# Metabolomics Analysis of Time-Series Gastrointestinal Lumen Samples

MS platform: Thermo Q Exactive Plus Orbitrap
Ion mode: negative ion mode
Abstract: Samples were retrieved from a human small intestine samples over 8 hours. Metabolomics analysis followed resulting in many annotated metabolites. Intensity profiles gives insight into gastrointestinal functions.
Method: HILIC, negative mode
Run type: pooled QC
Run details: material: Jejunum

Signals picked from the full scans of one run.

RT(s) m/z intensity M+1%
86 144.922 6.2e5 -
86 185.044 6.0e5 10
86 116.927 2.9e5 -
86 321.027 2.8e5 -
86 154.997 2.5e5 -
86 249.076 1.3e5 -
86 431.136 1.2e5 -
86 217.016 1.1e5 -
87 205.016 1.6e5 -
87 152.985 1.3e5 -
87 113.059 1.8e5 -
87 535.308 1.4e5 34
87 349.091 1.0e5 17
87 134.893 2.6e5 -
87 137.023 2.4e5 8
87 98.937 1.1e5 -
88 131.070 4.1e5 8
88 201.112 4.0e5 11
88 100.959 3.2e5 -
88 284.022 2.6e5 11
88 228.159 2.0e5 10
88 317.113 9.1e4 -
89 439.068 1.3e5 26
89 202.016 1.3e5 -
89 564.083 9.1e4 25
89 260.006 8.9e4 23
89 196.009 8.2e4 -
89 132.866 4.1e5 -
89 167.835 3.1e5 -
89 393.063 2.0e5 -
89 171.830 1.9e5 -
89 236.006 1.6e5 -
90 506.089 6.2e5 -
90 447.058 4.7e5 -
90 165.018 2.8e5 -
90 79.956 2.5e5 -
90 290.102 9.4e4 -
90 143.033 8.2e4 -
90 251.011 5.8e5 30
90 214.143 3.0e5 -
90 243.086 2.6e5 -
90 191.000 2.5e5 -
90 318.903 2.4e5 -
90 427.178 2.3e5 -
90 316.906 1.9e5 -
90 188.985 1.5e5 -
90 435.058 1.1e5 -
90 139.005 9.0e4 -
91 242.011 6.3e5 -
91 132.866 4.3e5 -
91 499.308 3.8e5 29
91 329.232 3.7e5 24
91 185.080 3.4e5 -
91 295.117 2.0e5 -
91 169.049 1.6e5 10
91 177.039 1.5e5 -
91 513.287 1.4e5 -
91 211.060 1.2e5 -
91 173.080 1.1e5 -
91 182.044 1.1e5 -
91 597.270 1.1e5 -
91 153.054 2.2e5 -
91 399.183 2.2e5 -
91 331.128 1.6e5 -
91 99.007 1.3e5 -
91 300.139 1.2e5 -
91 223.060 1.2e5 -
91 210.076 1.1e5 -
91 511.326 8.1e4 -
92 413.162 3.7e5 -
92 234.076 2.4e5 -
92 255.113 2.2e5 15
92 551.303 2.2e5 31
92 173.008 1.8e5 -
92 515.303 1.8e5 31
92 469.224 1.4e5 -
92 273.145 1.3e5 -
92 200.019 1.2e5 -
92 117.017 1.2e5 -
92 72.991 8.2e4 -
92 61.987 7.4e5 -
92 297.123 9.5e4 -
92 241.011 9.2e4 -
93 287.055 1.5e5 19
93 181.049 1.2e5 -
93 197.806 9.5e4 -
93 187.023 8.9e4 -
93 211.046 1.6e5 -
93 98.023 9.3e4 -
93 213.050 1.4e5 8
93 263.015 1.2e5 -
94 235.995 2.8e5 8
94 119.945 8.7e4 -
94 232.930 8.6e4 -
95 95.023 2.6e5 -
95 92.926 1.4e5 -
95 94.923 1.0e5 -
95 160.934 2.1e5 -
95 140.984 1.1e5 -
95 191.018 8.8e4 -
95 199.027 9.8e4 -
96 113.023 2.0e5 -
96 92.926 1.8e5 -
96 144.922 6.4e5 2
96 112.984 4.6e5 -
96 94.923 1.2e5 -
96 99.924 1.0e5 14
97 116.927 4.3e5 -
97 84.007 1.8e5 -
97 157.049 5.5e5 8
97 261.006 4.1e5 -
97 205.034 3.1e5 10
97 113.059 1.1e5 9
97 333.027 1.0e5 12
98 116.919 1.3e5 -
98 221.902 1.3e5 -
98 98.937 1.1e5 -
98 417.085 9.1e4 20
98 117.054 2.8e5 7
98 138.054 1.6e5 -
99 101.932 2.7e5 -
99 111.043 1.7e5 -
99 197.021 8.6e4 -
99 144.922 6.5e5 -
99 207.050 1.3e5 10
99 192.980 2.1e5 7
99 185.080 1.1e5 -
100 134.893 1.8e5 -
100 75.007 9.2e4 -
100 173.080 2.6e5 -
100 84.950 1.6e5 -
100 244.004 1.3e5 -
100 179.033 2.0e5 13
101 335.076 2.8e5 20
101 84.950 2.7e5 -
101 116.024 1.2e5 -
101 64.747 8.1e4 -
101 429.048 1.6e5 21
101 222.990 1.1e5 -
101 287.970 9.6e4 -
101 137.023 1.5e5 7
101 219.050 1.3e5 -
102 173.044 1.3e5 -
102 111.007 1.2e5 -
102 145.049 1.8e5 -
102 83.023 1.2e5 -
102 111.007 1.2e5 -
102 247.917 9.0e4 -
103 65.013 2.6e5 -
103 150.054 2.1e5 -
103 506.089 1.9e5 22
103 461.031 1.1e5 21
103 251.513 3.9e5 -
103 382.020 1.8e5 20
103 483.013 1.0e5 -
104 131.022 2.4e5 4
104 71.012 2.0e5 -
104 144.922 3.7e5 -
104 252.008 1.4e5 31
104 171.028 1.1e5 -
104 258.007 1.6e5 -
104 140.984 9.9e4 -
105 65.013 2.9e5 -
105 129.028 1.3e5 -
105 503.031 1.8e5 24
105 112.984 2.8e5 -
105 116.005 2.6e5 -
105 116.927 2.4e5 -
105 423.074 8.0e4 22
106 228.943 1.7e5 -
106 281.027 3.8e5 12
106 116.927 2.4e5 -
107 111.007 1.4e5 -
107 65.013 1.9e5 -
107 267.011 1.3e5 -
107 218.995 1.2e5 -
107 269.946 1.2e5 -
107 377.069 3.0e5 20
107 272.022 1.7e5 12
107 186.976 9.8e4 -
107 228.008 2.6e5 23
108 134.893 2.3e5 -
108 184.060 1.1e5 8
108 140.984 1.0e5 -
108 502.083 8.3e4 -
108 99.007 1.8e5 -
109 142.997 7.3e5 6
109 173.008 5.5e5 8
109 239.030 2.7e5 11
109 111.007 1.0e5 -
109 99.007 1.8e5 -
109 251.990 1.5e5 18
109 216.014 1.1e5 -
109 112.984 3.5e5 -
109 103.038 3.3e5 5
109 266.017 1.4e5 26
110 115.919 6.9e5 -
110 257.077 1.1e5 -
110 112.985 3.3e5 -
110 159.065 2.1e5 9
110 121.028 1.6e5 9
110 137.034 1.0e5 -
111 165.018 4.9e5 9
111 112.984 3.8e5 -
111 260.022 6.6e5 10
111 161.044 2.2e5 9
112 181.049 3.9e5 10
112 134.893 1.8e5 -
112 211.082 1.5e5 -
112 144.922 5.7e5 -
113 112.984 3.9e5 -
113 335.076 4.8e5 -
113 116.919 1.1e5 -
113 116.927 3.6e5 -
113 173.019 2.1e5 7
113 93.044 1.7e5 -
114 112.984 3.8e5 -
114 116.919 1.2e5 11
114 92.926 1.1e5 -
114 259.009 8.0e4 27
115 84.007 2.1e5 -
115 144.922 5.6e5 -
115 96.958 1.2e5 -
115 185.961 9.5e4 -
115 413.162 9.3e4 -
115 336.079 8.8e4 -
115 116.927 3.5e5 -
115 171.026 1.8e5 8
115 293.066 1.2e5 -
115 131.070 1.2e5 -
115 202.964 1.1e5 -
115 215.072 9.1e4 -
116 160.997 8.1e4 -
116 65.013 2.6e5 -
117 112.984 3.8e5 -
117 61.987 4.5e5 -
117 134.893 1.7e5 -
117 193.049 1.1e5 15
118 144.922 5.9e5 -
118 275.002 1.7e5 13
118 185.044 2.7e5 9
118 101.932 2.5e5 -
118 160.934 1.6e5 -
120 112.984 4.0e5 -
120 185.067 8.8e4 -
120 132.866 4.4e5 -
120 169.832 4.0e5 -
120 167.835 3.5e5 -
120 171.830 2.1e5 -
120 96.958 1.5e5 -
120 122.023 9.7e4 -
121 144.922 6.1e5 -
121 199.060 1.7e5 13
121 220.060 1.4e5 -
121 142.997 8.0e4 -
121 116.919 1.4e5 -
121 144.922 6.0e5 -
121 84.007 1.9e5 -
121 112.984 4.7e5 -
121 287.022 1.2e5 30
122 173.044 6.7e5 8
122 447.058 1.8e5 20
122 187.060 1.3e5 -
122 239.053 8.0e4 -
123 144.922 6.5e5 -
123 98.937 1.2e5 -
123 209.067 4.4e5 10
124 61.987 6.7e5 -
124 101.932 3.1e5 -
124 369.027 1.3e5 19
124 171.065 1.5e5 11
124 221.054 1.1e5 12
124 221.901 1.1e5 -
124 245.046 9.7e4 -
124 237.076 1.0e5 14
124 247.042 9.4e4 -
124 116.927 4.1e5 -
125 117.054 2.6e5 -
125 101.932 3.2e5 -
125 98.938 1.2e5 -
125 93.033 8.3e4 -
125 271.165 5.2e5 14
125 261.136 2.6e5 15
125 134.893 2.6e5 -
126 65.013 1.4e5 -
126 144.922 6.4e5 -
126 110.974 2.0e5 -
126 191.055 1.1e5 -
127 227.996 5.9e5 9
127 116.927 3.9e5 -
127 180.037 1.3e5 5
127 286.038 1.0e5 7
127 159.028 9.4e4 -
127 94.923 8.9e4 -
127 117.054 4.0e5 -
127 116.919 1.2e5 -
127 171.028 7.0e5 8
127 134.893 2.0e5 -
128 131.033 6.3e5 6
128 117.054 4.1e5 -
128 92.926 1.2e5 -
129 101.932 2.5e5 -
129 112.984 3.9e5 -
130 110.974 5.1e5 -
130 117.054 4.5e5 6
130 172.096 1.1e5 -
131 112.984 3.9e5 -
131 171.011 2.9e5 8
131 183.005 2.1e5 -
131 147.028 1.8e5 -
131 129.018 4.3e5 -
131 119.945 1.3e5 -
132 116.024 1.3e5 -
132 117.054 3.6e5 -
132 207.050 3.0e5 8
132 251.011 5.4e5 22
132 132.866 3.7e5 -
132 153.867 1.2e5 -
133 112.984 2.6e5 -
133 144.922 5.0e5 -
133 117.054 2.7e5 -
133 145.049 4.6e5 7
133 63.991 1.1e5 -
134 193.034 3.0e5 -
135 223.871 3.2e5 -
135 63.991 1.8e5 -
135 210.024 1.0e5 -
135 186.904 8.2e4 -
135 129.018 3.5e5 -
135 240.901 1.7e5 -
135 241.898 1.3e5 -
135 115.919 7.2e5 -
135 248.921 5.0e5 -
135 245.894 3.4e5 -
135 496.309 2.0e5 -
135 398.071 1.3e5 -
136 89.023 6.9e5 -
136 65.013 2.6e5 -
136 161.912 3.9e5 -
136 248.892 3.1e5 -
136 221.873 4.6e5 -
136 132.866 3.4e5 -
136 250.891 1.4e5 -
137 495.306 7.4e5 -
137 432.310 4.2e5 29
137 96.958 1.2e5 -
137 62.984 1.1e5 -
137 515.303 8.4e4 36
137 134.893 6.0e5 -
137 136.890 1.8e5 -
137 369.027 1.6e5 -
137 159.885 1.2e5 -
137 275.022 1.0e5 -
138 204.931 8.1e4 -
139 197.067 1.6e5 10
139 65.013 1.7e5 -
139 132.866 3.9e5 -
139 288.057 1.1e5 -
139 196.852 1.4e5 -
139 131.033 1.2e5 -
140 144.922 5.2e5 -
140 140.984 8.6e4 -
140 112.984 2.8e5 -
140 144.065 1.7e5 -
140 194.854 1.5e5 -
140 132.866 4.0e5 -
140 117.054 2.3e5 -
140 144.922 5.7e5 -
140 61.995 9.8e4 -
141 207.050 5.4e5 8
141 447.059 1.0e5 23
141 273.006 1.2e5 -
141 204.980 2.3e5 8
142 197.021 1.1e5 -
142 134.893 3.3e5 -
142 117.054 2.6e5 -
142 129.018 1.9e5 -
142 132.866 3.7e5 -
142 216.980 1.3e5 -
142 119.945 1.2e5 -
143 144.922 6.0e5 -
143 112.984 3.9e5 -
143 117.054 2.8e5 -
143 377.069 1.1e5 21
144 209.021 1.9e5 -
144 258.019 1.7e5 -
144 228.008 1.0e5 23
144 135.043 1.0e5 -
144 158.044 1.1e5 -
145 111.007 1.0e5 -
145 193.034 5.6e5 8
145 129.018 4.3e5 6
145 173.025 1.8e5 6
145 85.003 1.0e5 -
145 227.055 8.5e4 14
145 132.866 4.0e5 -
145 112.984 3.9e5 -
146 211.046 1.4e5 11
146 253.071 8.6e4 -
147 185.044 1.0e5 -
